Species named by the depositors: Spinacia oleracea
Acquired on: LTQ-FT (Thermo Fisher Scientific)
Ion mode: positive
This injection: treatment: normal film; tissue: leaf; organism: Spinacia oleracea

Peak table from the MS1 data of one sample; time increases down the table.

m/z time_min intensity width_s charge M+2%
502.586 26.60 6.9e3 15 - -
1124.686 26.63 1.7e4 58 - -
541.282 26.66 1.6e4 68 - -
469.354 26.69 1.5e4 93 - -
394.883 26.69 1.0e4 13 - -
921.367 26.69 9.1e3 9 - -
1105.630 26.69 9.0e3 9 - -
1123.682 26.72 2.3e4 62 - -
1140.659 26.72 9.8e3 50 - -
572.265 26.75 1.8e4 9 - -
1263.568 26.75 1.3e4 19 1 -
1064.271 26.75 6.7e3 7 - -
394.895 26.78 1.1e4 11 - -
368.569 26.78 7.9e3 13 - -
552.846 26.81 1.3e4 18 - -
425.269 26.81 9.6e3 34 - -
266.233 26.81 7.6e3 14 - -
1103.530 26.88 2.4e4 10 1 14
1119.526 26.88 2.3e4 8 1 -
236.184 26.88 2.1e4 18 - -
503.338 26.88 1.9e4 37 - -
1382.034 26.88 1.2e4 40 - -
609.146 26.88 1.2e4 10 - -
1105.644 26.88 1.1e4 30 - -
632.789 26.88 9.9e3 8 - -
667.152 26.88 9.3e3 6 - -
1284.589 26.88 8.9e3 10 - -
691.018 26.88 8.6e3 14 - -
552.821 26.92 8.7e3 12 - -
224.186 26.92 7.0e3 16 - -
249.206 26.95 8.4e3 47 - -
807.347 27.02 2.7e4 10 - -
1151.544 27.02 1.2e4 10 1 -
308.001 27.02 1.0e4 13 - -
971.489 27.05 2.1e4 8 1 -
691.044 27.05 1.7e4 36 - -
987.482 27.05 1.6e4 10 - -
680.374 27.05 1.5e4 10 - -
394.886 27.05 1.4e4 20 - -
1189.707 27.05 1.0e4 8 - -
535.109 27.05 8.3e3 11 - -
1232.164 27.14 1.4e4 9 - -
616.291 27.14 1.2e4 9 - -
1102.854 27.14 1.0e4 8 2 -
309.998 27.14 9.4e3 19 - -
533.093 27.14 8.5e3 9 - -
1103.106 27.14 8.1e3 13 - -
394.893 27.14 7.8e3 11 - -
249.206 27.14 7.4e3 15 - -
818.916 27.14 7.4e3 21 - -
266.233 27.14 7.4e3 19 - -
460.709 27.14 7.0e3 15 - -
691.052 27.17 1.6e4 11 - -
614.270 27.17 1.5e4 9 - -
368.562 27.17 7.9e3 40 - -
539.605 27.17 7.2e3 21 - -
1384.644 27.21 2.7e4 9 - -
1368.120 27.21 2.4e4 8 - -
812.416 27.21 2.1e4 15 - -
1386.629 27.21 1.4e4 8 - -
614.234 27.21 1.1e4 15 - -
610.213 27.21 8.8e3 151 - -
1232.448 27.21 8.5e3 11 - -
382.030 27.21 7.4e3 60 - -
541.282 27.24 1.8e4 35 - -
502.566 27.24 1.5e4 31 - -
1168.560 27.27 9.1e3 8 - -
236.184 27.30 2.3e4 30 - -
933.065 27.30 1.9e4 18 - -
1088.411 27.30 1.7e4 9 - -
932.065 27.30 8.9e3 8 - -
1087.242 27.30 7.3e3 6 3 -
932.212 27.33 2.8e4 15 1 -
614.263 27.33 2.0e4 11 - -
308.001 27.33 1.4e4 17 - -
394.889 27.33 1.3e4 46 - -
425.263 27.33 1.2e4 22 - -
502.582 27.33 1.2e4 37 - -
551.353 27.33 1.2e4 62 - -
1087.409 27.33 1.1e4 26 - -
921.386 27.33 1.1e4 17 - -
368.565 27.33 9.0e3 10 - -
1059.762 27.33 8.0e3 11 - -
1211.441 27.33 7.4e3 8 - -
1253.578 27.36 2.8e4 9 1 -
552.843 27.36 1.7e4 8 - -
1236.076 27.36 1.5e4 8 - -
1109.009 27.36 1.4e4 9 - -
1108.719 27.36 1.2e4 9 - -
460.703 27.36 1.2e4 23 - -
1120.558 27.36 9.2e3 8 - -
1293.677 27.36 8.7e3 11 - -
1059.639 27.36 8.4e3 11 - -
1121.538 27.36 8.3e3 8 - -
1210.725 27.36 7.7e3 9 - -
933.071 27.40 1.7e4 11 - -
260.545 27.40 1.3e4 6 - -
661.360 27.40 7.8e3 11 1 -
394.876 27.43 1.4e4 20 - -
502.569 27.43 1.3e4 26 - -
